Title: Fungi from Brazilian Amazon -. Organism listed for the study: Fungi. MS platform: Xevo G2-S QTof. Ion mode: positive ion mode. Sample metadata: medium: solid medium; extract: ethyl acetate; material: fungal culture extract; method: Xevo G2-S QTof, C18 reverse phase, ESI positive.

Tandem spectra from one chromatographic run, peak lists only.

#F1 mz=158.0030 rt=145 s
ions:
  120.0253: 100
  125.9890: 71
  158.0049: 53
  130.0090: 50
  128.9519: 34
  106.9940: 32
  143.9977: 29
  102.0337: 25
  102.0137: 24
  141.9607: 23
  113.9640: 20
  111.0234: 19
  110.0223: 16
  109.0657: 14
  110.0166: 12
  148.0226: 12
  105.0401: 11
  126.9948: 11
  125.0042: 10
  102.9704: 9
  131.0087: 8
  143.0354: 7
  114.0920: 6
  129.9540: 6
  113.0218: 6
  123.0500: 5
  144.0495: 5
  113.0427: 5
  140.0522: 5
  116.9723: 5
  136.0214: 5

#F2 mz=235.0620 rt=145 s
ions:
  235.0609: 100
  221.0817: 88
  193.0873: 42
  217.0497: 33
  194.9593: 27
  212.9696: 22
  179.0692: 15
  133.0856: 15
  189.0425: 14
  219.0558: 14
  217.0377: 14
  171.0312: 12
  219.1401: 11
  184.9650: 10
  103.0527: 9
  207.0497: 9
  173.0987: 9
  163.0739: 8
  197.0345: 8
  161.0595: 8
  177.1150: 8
  192.0646: 8
  209.0877: 7
  194.9499: 7
  158.0239: 6
  133.0905: 6
  187.0486: 6
  195.1215: 6
  182.0191: 6
  218.0331: 6
  131.0719: 5
  176.0664: 5
  189.0654: 5
  189.0975: 5

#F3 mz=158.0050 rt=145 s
ions:
  120.0248: 100
  125.9867: 61
  130.0098: 57
  158.0044: 39
  128.9521: 34
  102.0131: 29
  143.0387: 26
  148.0211: 19
  106.9948: 19
  141.9608: 18
  111.0406: 15
  110.0208: 15
  125.0042: 13
  113.9614: 12
  143.9964: 11
  102.0355: 10
  113.9665: 10
  139.0185: 10
  114.0927: 9
  131.0133: 8
  111.9886: 8
  139.0511: 8
  115.0308: 7
  114.9723: 6
  110.0087: 6
  148.0159: 6
  106.8555: 6
  124.0268: 5

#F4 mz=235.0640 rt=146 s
ions:
  175.0402: 100
  149.0481: 43
  179.0713: 28
  121.0536: 25
  189.0554: 24
  150.0568: 21
  121.0662: 20
  148.0465: 19
  176.0456: 18
  177.0543: 18
  150.9671: 15
  176.0735: 15
  235.0627: 14
  148.0800: 10
  193.0511: 10
  161.0616: 10
  133.0673: 9
  177.0104: 9
  179.0793: 9
  137.0599: 9
  146.0995: 9
  192.0635: 9
  167.0729: 8
  147.0439: 8
  195.0259: 7
  139.0503: 7
  137.0699: 7
  193.0803: 7
  148.0643: 6
  168.0249: 6
  179.0602: 6
  198.0457: 6
  136.0649: 6
  191.0380: 6
  217.0481: 6
  135.0793: 5

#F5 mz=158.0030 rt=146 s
ions:
  106.9948: 100
  158.0064: 29
  120.0242: 26
  125.0054: 19
  102.0144: 15
  125.9887: 11
  130.0123: 11
  110.0238: 9
  113.9677: 7
  141.9606: 6
  148.0201: 5
  102.0371: 5

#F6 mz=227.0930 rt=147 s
ions:
  167.0754: 100
  209.0884: 38
  191.0768: 22
  186.9616: 18
  179.0757: 13
  139.0800: 11
  168.0780: 9
  210.0908: 7
  181.0925: 6
  165.0970: 6
  145.9373: 4
  135.0500: 4

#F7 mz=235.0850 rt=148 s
ions:
  103.0548: 100
  148.0518: 53
  115.0541: 36
  119.0499: 36
  121.0650: 33
  147.0450: 21
  149.0596: 21
  131.0493: 20
  161.0606: 16
  177.0542: 13
  120.0566: 12
  105.0709: 11
  104.0582: 11
  175.0395: 10
  145.0658: 9
  117.0707: 8
  102.0467: 7
  107.0481: 7
  105.0334: 7
  116.0583: 7
  133.0635: 6
  134.0375: 6
  135.0799: 5
  189.0556: 5
  132.0545: 5
  130.0402: 4

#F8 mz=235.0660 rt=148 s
ions:
  177.0549: 100
  219.0652: 23
  191.0701: 15
  178.0582: 11

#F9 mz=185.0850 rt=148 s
ions:
  125.0224: 100
  125.0590: 93
  177.0529: 72
  111.0430: 42
  167.0692: 26
  111.0790: 23
  141.0522: 16
  160.0753: 15
  139.0732: 13
  149.0575: 13
  126.0612: 11
  126.0269: 9
  121.0650: 8
  140.0476: 6
  178.0567: 6
  105.0686: 5
  163.0734: 5
  115.9630: 4
  113.9605: 4

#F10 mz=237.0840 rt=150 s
ions:
  103.0541: 100
  148.0517: 67
  177.0554: 57
  121.0643: 43
  119.0488: 42
  115.0543: 39
  149.0587: 33
  131.0485: 28
  147.0437: 27
  161.0592: 19
  175.0387: 16
  102.0465: 15
  105.0698: 14
  104.0576: 12
  120.0554: 12
  117.0701: 9
  145.0642: 9
  105.0337: 8
  133.0648: 7
  162.0651: 7
  134.0356: 6
  132.0540: 6
  107.0483: 6
  185.0815: 5
  178.0593: 5
  118.0651: 5
  135.0798: 5
  116.0628: 5
  191.0715: 5
  130.0412: 4
  109.0288: 4
  163.0764: 4

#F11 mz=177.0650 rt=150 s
ions:
  103.0549: 100
  121.0653: 86
  149.0602: 70
  148.0527: 47
  131.0498: 40
  175.0399: 29
  119.0499: 21
  104.0585: 10
  122.0686: 9
  150.0629: 7
  107.0497: 6
  147.0437: 6
  120.0555: 5
  132.0544: 4

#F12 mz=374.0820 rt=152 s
ions:
  256.0490: 100
  247.0437: 94
  238.0383: 89
  177.0540: 32
  217.0326: 29
  226.0384: 28
  257.0122: 18
  224.0401: 18
  265.0545: 15
  275.0225: 15
  219.0650: 10
  235.0442: 10
  257.0504: 7
  248.0467: 7
  239.0408: 5
  233.0459: 5
  201.0548: 4
